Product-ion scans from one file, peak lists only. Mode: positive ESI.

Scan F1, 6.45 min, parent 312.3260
[55.0542:11];[312.3261:100]

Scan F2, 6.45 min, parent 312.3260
[294.3153:8];[312.3261:100]

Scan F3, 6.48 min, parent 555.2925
[555.2925:100]

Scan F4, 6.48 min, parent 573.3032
[573.3032:100]

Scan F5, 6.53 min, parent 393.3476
[375.3347:11];[393.3473:100]

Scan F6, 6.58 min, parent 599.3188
[599.3188:100]

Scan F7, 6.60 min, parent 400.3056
[400.3056:100]

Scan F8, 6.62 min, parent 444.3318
[444.3318:100]

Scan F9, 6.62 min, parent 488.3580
[488.3580:100]

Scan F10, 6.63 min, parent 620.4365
[620.4365:100]

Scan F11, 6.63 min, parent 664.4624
[313.1434:38];[314.1467:8];[532.3842:100];[533.3875:31];[534.3904:7];[576.4103:59];[577.4136:20];[578.4164:4];[664.4625:13]

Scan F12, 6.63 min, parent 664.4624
[89.0597:100];[133.0860:74];[664.4642:46]

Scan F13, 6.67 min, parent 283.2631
[283.2631:100]

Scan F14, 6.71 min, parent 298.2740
[62.0601:83];[298.2742:100]

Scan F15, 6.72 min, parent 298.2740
[298.2740:100]

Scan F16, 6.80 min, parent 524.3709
[184.0735:100];[524.3710:56]

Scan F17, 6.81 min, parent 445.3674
[445.3674:100]

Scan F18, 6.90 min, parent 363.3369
[363.3369:100]

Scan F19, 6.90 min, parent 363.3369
[363.3374:100]

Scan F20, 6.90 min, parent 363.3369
[363.3375:100]

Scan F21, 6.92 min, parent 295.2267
[295.2268:100]

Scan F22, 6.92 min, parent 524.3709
[295.2267:9];[524.3708:100]

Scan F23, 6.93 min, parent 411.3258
[411.3223:100]

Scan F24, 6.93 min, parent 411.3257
[411.3256:100]

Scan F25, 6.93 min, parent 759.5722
[758.5688:100];[759.5722:47]

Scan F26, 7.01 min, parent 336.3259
[319.2996:42];[336.3264:100]

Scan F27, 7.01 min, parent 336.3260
[319.2996:40];[336.3264:100]

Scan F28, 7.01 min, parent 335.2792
[57.0699:100];[75.0441:67];[335.2813:58]

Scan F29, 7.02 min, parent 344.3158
[326.3055:100]

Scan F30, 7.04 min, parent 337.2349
[337.2349:100]

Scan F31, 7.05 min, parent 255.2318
[255.2318:100]

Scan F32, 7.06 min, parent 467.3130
[51.9239:5];[467.3134:100]

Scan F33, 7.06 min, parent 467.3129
[51.9239:5];[467.3137:100]

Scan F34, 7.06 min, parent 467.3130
[51.9239:5];[467.3133:100]

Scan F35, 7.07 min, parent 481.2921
[481.2921:100]

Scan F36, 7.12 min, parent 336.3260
[319.2907:54];[336.3273:100]

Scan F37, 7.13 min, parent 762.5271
[762.5274:100]

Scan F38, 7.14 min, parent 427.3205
[427.3204:100]

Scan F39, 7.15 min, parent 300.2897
[62.0601:91];[300.2898:100]

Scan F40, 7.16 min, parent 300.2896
[300.2896:100]
